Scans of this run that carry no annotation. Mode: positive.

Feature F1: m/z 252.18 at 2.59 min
MAJOR, 40-100%: 234.18	252.20
MODERATE, 10-40%: 54.70	162.97	177.09	216.17	235.19	250.18
MINOR, 0-10%: 47.35	63.91	103.96	105.07	132.08	133.11	136.52	143.08	151.07	163.15	171.12	171.63	173.08	173.14	174.99	177.13	179.46	185.03	191.15	193.14	194.94	210.90	212.90	216.03	219.08	225.05	228.05	233.03

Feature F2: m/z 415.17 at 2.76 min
MAJOR, 40-100%: 219.10
MODERATE, 10-40%: 48.69	103.37	140.96	169.09	194.12	220.10	247.12	289.00	302.05	314.18	353.64	377.17
MINOR, 0-10%: 45.19	133.59	234.11	237.11	263.04	268.95	270.11	273.09	279.12	290.96	299.19	303.10	327.20	376.07	386.12	389.88	393.06	406.67	412.18	413.32	415.10	415.16	415.20

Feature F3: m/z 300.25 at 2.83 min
MAJOR, 40-100%: 300.28
MODERATE, 10-40%: 220.10
MINOR, 0-10%: 46.36	56.33	95.17	111.69	130.04	140.15	152.01	164.98	168.53	180.99	209.15	219.10	220.93	221.97	223.13	224.13	225.10	231.03	240.99	241.18	247.39	257.86	259.05	261.64	263.74	264.73	268.00	268.95	271.59	275.26	276.06	292.26	298.25	300.32

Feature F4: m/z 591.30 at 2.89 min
MAJOR, 40-100%: 142.09	227.18
MODERATE, 10-40%: 114.09	116.11	116.75	143.09	365.19
MINOR, 0-10%: 46.16	47.29	81.02	116.96	118.30	128.07	148.08	203.18	206.64	209.10	229.18	233.08	271.16	288.66	325.77	344.16	347.00	376.03	390.21	399.13	449.33	450.87	461.44	465.56	468.03	486.70	544.74	589.34	591.36

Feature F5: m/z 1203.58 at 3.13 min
MAJOR, 40-100%: 613.33
MODERATE, 10-40%: 614.34	615.34
MINOR, 0-10%: 410.23

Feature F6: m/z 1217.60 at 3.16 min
MAJOR, 40-100%: 613.34	614.34	627.35	628.35
MODERATE, 10-40%: 615.34	629.31
MINOR, 0-10%: 213.11	242.94	375.22	410.24	582.87	595.37	613.25	614.42	616.36	629.36	630.14	630.32	630.37	631.31	853.99	993.97	1094.89	1217.70

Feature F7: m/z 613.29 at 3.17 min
MAJOR, 40-100%: 613.34
MODERATE, 10-40%: 410.24
MINOR, 0-10%: 114.09	142.08	143.04	144.08	156.08	167.12	169.24	189.13	194.26	213.10	245.13	247.16	263.12	264.19	266.12	267.12	296.17	308.18	333.17	339.19	349.25	356.12	357.13	367.19	387.17	389.21	392.53	411.24	452.93	474.15	555.26	556.26	613.45	613.51

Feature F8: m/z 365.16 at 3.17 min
MAJOR, 40-100%: 347.22
MODERATE, 10-40%: 125.02	147.12	149.09	161.09	259.29	315.19	316.20	348.22	363.18	363.21	365.13	365.18	365.23
MINOR, 0-10%: 55.48	119.08	126.07	131.09	133.10	135.05	137.13	143.29	148.12	161.13	169.10	171.09	173.09	188.91	227.18	255.18	264.15	265.15	308.89	322.17	322.50	362.13

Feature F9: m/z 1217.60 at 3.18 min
MAJOR, 40-100%: 613.34	627.35
MODERATE, 10-40%: 614.34	615.34	628.35	629.35
MINOR, 0-10%: 306.22	457.93	630.35	704.58	1217.71

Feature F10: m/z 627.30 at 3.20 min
MAJOR, 40-100%: 627.35
MODERATE, 10-40%: 424.26	528.25	529.24
MINOR, 0-10%: 62.21	100.11	107.97	129.44	151.07	177.10	226.08	241.10	267.14	268.09	269.11	288.91	292.16	320.16	340.21	353.02	355.00	379.15	426.26	459.09	470.21	489.05	508.82	519.61	529.29	540.00	548.09	564.59	568.28	569.28	574.06	584.15

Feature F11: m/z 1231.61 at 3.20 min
MAJOR, 40-100%: 627.35	628.35
MODERATE, 10-40%: 629.36

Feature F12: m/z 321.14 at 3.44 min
MAJOR, 40-100%: 321.17
MODERATE, 10-40%: 139.07	240.98	253.08	269.13	319.18	319.22	321.20	321.28
MINOR, 0-10%: 119.05	141.01	143.01	146.11	155.09	162.97	180.99	187.18	188.06	192.11	205.10	209.16	215.04	220.11	225.24	231.78	250.16	254.22	259.17	261.63	267.65	268.92	279.13	292.08	297.96	301.83	319.14

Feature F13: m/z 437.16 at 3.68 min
MAJOR, 40-100%: 437.19
MINOR, 0-10%: 101.00	150.06	159.31	161.13	162.97	193.12	203.04	206.93	208.08	217.15	229.08	239.17	252.90	285.06	288.93	300.92	309.92	311.13	330.17	330.90	343.50	348.21	356.12	356.17	359.06	360.03	375.06	382.49	388.20	389.16	400.63	404.14	406.20	421.04	435.27

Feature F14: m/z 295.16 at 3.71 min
MAJOR, 40-100%: 295.18
MODERATE, 10-40%: 168.09	264.14
MINOR, 0-10%: 52.96	81.25	116.07	118.17	123.04	148.09	158.94	158.96	183.08	184.70	189.07	191.15	195.11	197.98	198.12	213.99	214.17	219.10	219.21	220.12	224.94	227.22	236.14	239.23	256.31	257.90	258.96	265.14	271.03	277.12	293.17	293.22	293.24

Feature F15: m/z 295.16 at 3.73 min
MAJOR, 40-100%: 295.18
MODERATE, 10-40%: 264.14
MINOR, 0-10%: 100.08	100.63	106.07	111.53	119.13	135.84	160.13	168.08	180.08	187.14	214.92	220.12	221.12	222.04	227.58	231.54	232.03	234.60	236.14	237.15	251.97	256.26	271.08	273.12	275.72	276.18	277.17	286.14	293.14	293.17	293.41	295.00	295.04	295.13

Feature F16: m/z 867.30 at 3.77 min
MAJOR, 40-100%: 453.17	454.17
MODERATE, 10-40%: 455.17
MINOR, 0-10%: 253.59	273.15	307.20	359.23	437.20	454.22	456.16	567.11	576.29	733.81	738.60	748.80	830.02

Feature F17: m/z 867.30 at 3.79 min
MAJOR, 40-100%: 453.17	454.17
MODERATE, 10-40%: 455.17
MINOR, 0-10%: 437.19	456.16

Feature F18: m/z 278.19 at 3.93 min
MAJOR, 40-100%: 278.21
MODERATE, 10-40%: 257.07	258.13
MINOR, 0-10%: 80.98	116.01	121.65	134.97	137.52	141.98	161.13	167.59	169.10	170.15	173.16	179.96	182.11	183.91	191.04	205.00	211.02	217.63	219.10	220.83	228.07	229.05	233.13	235.07	237.10	245.05	245.15	246.98	251.09	255.62	257.14	263.16	276.20

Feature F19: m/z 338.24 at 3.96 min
MAJOR, 40-100%: 212.17	320.26
MODERATE, 10-40%: 156.14	165.13	183.15	213.17	224.20	273.14	321.26	336.22	338.27
MINOR, 0-10%: 46.54	109.07	143.10	152.95	156.16	165.08	185.96	191.15	200.17	206.02	213.03	215.99	231.06	239.13	245.09	248.82	252.58	257.97	283.21	294.01	301.22	303.23	314.89	322.27	338.10

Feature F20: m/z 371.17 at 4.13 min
MAJOR, 40-100%: 335.22	371.20
MODERATE, 10-40%: 221.11	336.22
MINOR, 0-10%: 132.99	149.99	159.87	187.31	214.92	222.12	228.02	235.13	238.34	249.24	272.91	275.16	277.06	281.09	281.40	288.92	290.02	291.20	293.21	294.21	301.22	302.19	305.40	333.21	334.21	335.28	335.31	339.19	353.01	362.19	369.18	369.27

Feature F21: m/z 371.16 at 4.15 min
MAJOR, 40-100%: 335.22	371.20
MODERATE, 10-40%: 209.11	221.12	293.21	336.22	341.23
MINOR, 0-10%: 87.26	133.11	149.09	152.36	163.15	213.97	221.08	231.91	232.93	258.28	265.07	288.96	289.14	297.24	300.12	313.15	314.85	315.19	317.21	322.84	325.16	328.03	334.21	337.56	339.18	345.43	351.18	353.20	369.18

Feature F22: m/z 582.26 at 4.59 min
MAJOR, 40-100%: 582.31
MINOR, 0-10%: 133.07	151.04	158.96	163.34	227.95	242.93	244.13	269.20	287.16	305.91	307.24	315.14	327.94	352.24	400.41	417.16	417.25	428.96	430.71	430.91	446.22	471.31	472.61	478.95	494.04	495.86	504.95	505.84	513.19	518.27	523.91	543.13	574.15	575.84	582.23

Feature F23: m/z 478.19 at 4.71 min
MAJOR, 40-100%: 478.23
MINOR, 0-10%: 136.98	160.80	171.82	233.17	237.15	275.13	277.01	291.24	293.27	328.22	329.10	339.19	349.24	355.16	359.40	368.87	369.43	373.08	381.70	388.86	391.16	395.47	420.38	423.65	426.06	433.09	442.28	443.37	446.69	456.36	467.13	472.57	474.66	475.45	477.85

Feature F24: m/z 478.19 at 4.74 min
MAJOR, 40-100%: 478.23
MINOR, 0-10%: 476.93	477.94	478.03	478.14

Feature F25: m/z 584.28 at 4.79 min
MAJOR, 40-100%: 584.33
MODERATE, 10-40%: 262.12	345.21	376.51	520.83	582.32
MINOR, 0-10%: 121.07	156.34	159.10	174.81	195.11	223.13	299.14	302.15	317.21	368.35	390.78	390.87	401.16	406.83	408.05	426.24	432.26	434.80	448.24	448.53	458.02	465.37	482.23	486.84	490.01	508.05	512.10	524.96	539.80	558.26

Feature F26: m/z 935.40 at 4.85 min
MAJOR, 40-100%: 478.23	479.24	480.22
MINOR, 0-10%: 309.34	360.22	480.10	717.39	734.38	854.99

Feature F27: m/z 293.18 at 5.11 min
MAJOR, 40-100%: 293.21
MODERATE, 10-40%: 160.13	291.19
MINOR, 0-10%: 52.51	57.22	87.27	102.09	120.06	133.10	140.91	158.92	158.96	177.12	179.00	189.05	190.13	209.90	214.92	226.95	229.71	232.93	233.07	233.15	246.93	250.93	253.59	256.42	258.60	260.42	267.01	270.58	271.61	275.20	291.12	293.17	293.25

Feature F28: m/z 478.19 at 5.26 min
MAJOR, 40-100%: 478.23
MINOR, 0-10%: 45.27	139.97	143.66	158.10	164.07	171.12	185.01	185.13	227.02	245.02	261.17	262.94	302.89	332.23	333.14	341.20	344.81	365.20	394.91	406.94	407.04	412.16	419.08	419.56	422.21	428.17	429.06	433.20	438.82	456.21	456.67	458.32	475.16	476.31	476.38

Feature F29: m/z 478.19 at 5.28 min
MAJOR, 40-100%: 478.23
MINOR, 0-10%: 73.08	158.97	159.84	184.98	203.42	214.02	229.08	251.16	326.89	327.92	330.19	330.89	335.19	336.87	344.99	349.44	367.33	371.18	371.93	387.22	395.70	398.66	399.21	399.93	407.18	408.17	411.88	414.21	430.94	434.20	434.86	457.22	459.92	461.25	467.03

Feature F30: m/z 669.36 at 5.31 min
MAJOR, 40-100%: 669.42
MINOR, 0-10%: 71.71	225.49	226.96	250.13	252.02	285.18	332.94	341.10	349.23	361.25	366.20	372.16	373.19	403.13	407.18	413.11	433.12	451.18	468.91	475.83	492.22	493.25	501.10	502.78	534.20	540.66	577.85	578.17	580.83	590.76	598.02	615.79	622.34	667.38	669.52

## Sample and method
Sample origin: Cyanobacteria
Instrument: maXis
Preparation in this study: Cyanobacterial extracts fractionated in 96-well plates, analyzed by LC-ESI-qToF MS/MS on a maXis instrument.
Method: LC-ESI-qToF MS/MS, maXis
Dataset: Cyanobacteria
